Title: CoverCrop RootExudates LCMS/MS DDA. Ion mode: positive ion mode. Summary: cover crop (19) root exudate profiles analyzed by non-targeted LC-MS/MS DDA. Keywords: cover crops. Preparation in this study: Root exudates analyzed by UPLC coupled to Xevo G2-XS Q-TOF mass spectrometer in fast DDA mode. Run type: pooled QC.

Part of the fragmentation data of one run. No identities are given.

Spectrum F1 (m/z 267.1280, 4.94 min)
strong (>30%): 185.075 203.152 185.087 107.092 231.152 213.152 231.142 133.077 221.201 237.151 123.043 239.068 83.082 82.075
medium (5-30%): 249.147 139.053 204.062 249.247

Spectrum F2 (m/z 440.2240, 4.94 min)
strong (>30%): 97.030 127.040 115.038 145.050 85.028 133.048
medium (5-30%): 111.117 85.034 297.258 73.028 133.058 95.088 241.074 109.028 259.078 69.068 100.118 163.058

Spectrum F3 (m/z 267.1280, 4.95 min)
strong (>30%): 185.085 203.155 123.086 82.069 151.125
medium (5-30%): 186.088 174.119 211.080 109.075 112.112 69.044 231.151 81.071 135.080 133.101 119.085 151.081 157.043

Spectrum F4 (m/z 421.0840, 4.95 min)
strong (>30%): 229.048 207.065
medium (5-30%): 171.005 149.022 149.031 229.058 363.063 171.013 230.052 317.066 275.085 250.185 305.094 305.106 208.070 362.193 381.154 404.294

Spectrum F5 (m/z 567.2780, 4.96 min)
strong (>30%): 184.074 104.108 550.311 452.245 532.304
medium (5-30%): 550.336
weak (<5%): 255.060 551.325 412.205 509.304

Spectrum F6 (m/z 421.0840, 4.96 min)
strong (>30%): 229.049 149.023 207.072
medium (5-30%): 207.062 305.105 171.005 275.094 107.050 363.069 310.121 230.046 230.056
weak (<5%): 199.119 361.202 392.238 161.136 404.253 380.181

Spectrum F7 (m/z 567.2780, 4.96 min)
strong (>30%): 184.075 104.108 550.317 452.244
medium (5-30%): 532.302 514.305 550.347
weak (<5%): 550.249 412.213

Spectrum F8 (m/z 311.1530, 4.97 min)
strong (>30%): 107.049 126.131
medium (5-30%): 226.181 95.028 229.175 112.113 195.120 226.190 135.126 211.136 253.149 213.062 224.131 293.181 133.068 107.090 125.063 293.212

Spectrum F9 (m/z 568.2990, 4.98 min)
strong (>30%): 568.304 184.075
medium (5-30%): 104.106 104.113 452.248 532.305 550.299 550.324
weak (<5%): 551.315 550.233 373.089 532.214 525.280 412.212 357.256 412.237 550.346 550.202

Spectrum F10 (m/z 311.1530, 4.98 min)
strong (>30%): 107.050 226.180 126.125
medium (5-30%): 126.134 170.158 249.149 95.084 126.101 81.070 126.090 177.107 135.120 108.080 95.025 98.096 112.096 112.105 91.054

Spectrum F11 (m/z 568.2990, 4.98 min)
strong (>30%): 568.304 184.073 104.108
medium (5-30%): 550.311 184.085 532.308
weak (<5%): 533.309 453.262 452.248 551.308 105.113 550.221 514.295 267.070 479.151 532.285 551.345 435.674

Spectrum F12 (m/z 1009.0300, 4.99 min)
strong (>30%): 1009.018
medium (5-30%): 884.958 884.459 885.465
weak (<5%): 885.964 1000.007 1000.523 898.498 613.366 726.455 942.505 457.266 886.463

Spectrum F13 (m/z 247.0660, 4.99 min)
strong (>30%): 188.084 159.081
medium (5-30%): 187.072 121.032 145.067 187.081 173.058 144.058 141.078 117.072 131.081 215.075 115.053 160.085 131.089 189.063 141.068 121.024

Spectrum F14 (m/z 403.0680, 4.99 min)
strong (>30%): 267.068 323.129 385.083
medium (5-30%): 324.130 268.064 324.144 305.115 268.076 321.102 386.079
weak (<5%): 348.043 339.139 234.213 274.190 321.194 239.076 231.124 322.207

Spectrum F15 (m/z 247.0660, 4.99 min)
strong (>30%): 188.084 159.083 145.065 187.076 144.058 141.070 121.029
medium (5-30%): 131.087 187.082 159.076 115.053 160.082 141.080 131.095 215.069 189.092 144.068 173.061

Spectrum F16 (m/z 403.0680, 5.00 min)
strong (>30%): 267.067 323.132 385.082
medium (5-30%): 268.071 324.131 321.116 305.115 323.116 305.132 367.073 335.126 385.107 348.038 362.207 397.131 303.144 235.132 197.066

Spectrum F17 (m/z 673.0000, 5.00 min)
strong (>30%): 640.269 221.129 176.105 221.139 86.095 177.106 640.251 442.199 86.102 247.127 134.048 249.124 327.164 656.324
medium (5-30%): 199.141 140.176 641.265 120.080

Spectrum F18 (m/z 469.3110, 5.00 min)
strong (>30%): 114.093 324.755 210.157 268.212 156.076 196.175 331.759 210.145 268.709 275.204 155.129 227.180 212.179 209.165 325.266 333.267 213.200 354.040

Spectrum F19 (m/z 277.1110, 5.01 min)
strong (>30%): 260.199 195.145 260.217 159.055 178.131 177.096 249.064 166.123 174.040 136.078
medium (5-30%): 123.086 117.068 178.087 111.083 259.191 201.052 196.176 109.087

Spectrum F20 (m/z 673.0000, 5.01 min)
strong (>30%): 249.133 558.235 249.120 593.405 640.265 459.745 640.236 177.111 72.084 211.147 332.217 134.046 221.134 176.105 247.121 613.262 611.459 658.286

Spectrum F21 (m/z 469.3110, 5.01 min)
strong (>30%): 210.149 114.099 268.211 324.754 196.169 333.781 325.259
medium (5-30%): 276.739 156.074 268.715 435.341 110.069 213.198 223.145 439.353 322.248 227.178 326.288

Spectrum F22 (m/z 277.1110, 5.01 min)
strong (>30%): 260.208 133.101 220.134 201.048 148.113 177.104 196.129 134.104 118.043 124.117 163.143 91.062 202.130 131.046 175.090 110.102 119.089 259.191

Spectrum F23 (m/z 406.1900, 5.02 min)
strong (>30%): 365.193
medium (5-30%): 347.183 365.214 366.203 156.108 291.164 345.128 154.068 366.192 212.122 147.124 307.146 245.159 206.126 191.088
weak (<5%): 93.074 203.083 388.194

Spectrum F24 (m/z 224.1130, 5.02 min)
strong (>30%): 209.120 208.113
medium (5-30%): 210.120 210.132 97.967 151.058
weak (<5%): 152.068 124.090 181.072 124.895 124.116 142.908 121.103 67.057 110.062 90.052 98.971 133.100

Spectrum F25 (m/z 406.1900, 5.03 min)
strong (>30%): 365.195
medium (5-30%): 156.104 366.202 135.082 406.186 366.189 347.191 217.121 166.058 372.743 110.073 96.090 114.090 133.101 388.203 388.252 164.154 246.162

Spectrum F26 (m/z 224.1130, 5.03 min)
strong (>30%): 209.120 208.113
medium (5-30%): 210.120 97.973 91.058 149.018 131.101
weak (<5%): 105.077 155.066 97.947 101.951 165.070 122.057 140.054 209.032 153.069 151.059 161.140

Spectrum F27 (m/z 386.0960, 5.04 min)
strong (>30%): 161.060 91.055
medium (5-30%): 178.089 133.065 135.047 162.063 119.054
weak (<5%): 179.093 119.046 173.023 92.060 103.055

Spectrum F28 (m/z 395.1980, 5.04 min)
strong (>30%): 395.202 313.119
medium (5-30%): 89.059 133.086 264.169 245.140 196.138 195.036 314.137 378.287 295.132 133.097 351.242 111.051 339.144 284.991 196.168 205.167

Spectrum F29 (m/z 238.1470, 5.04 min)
strong (>30%): 97.064 114.093 196.172
medium (5-30%): 111.083 138.020 91.058 181.090 97.073 111.042 95.087 111.049 110.070 109.067 83.086 196.184 192.139 93.076 119.089

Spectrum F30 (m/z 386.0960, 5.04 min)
strong (>30%): 161.060 91.055
medium (5-30%): 133.067 178.088 119.050 135.045 162.064
weak (<5%): 92.057 160.078 103.058
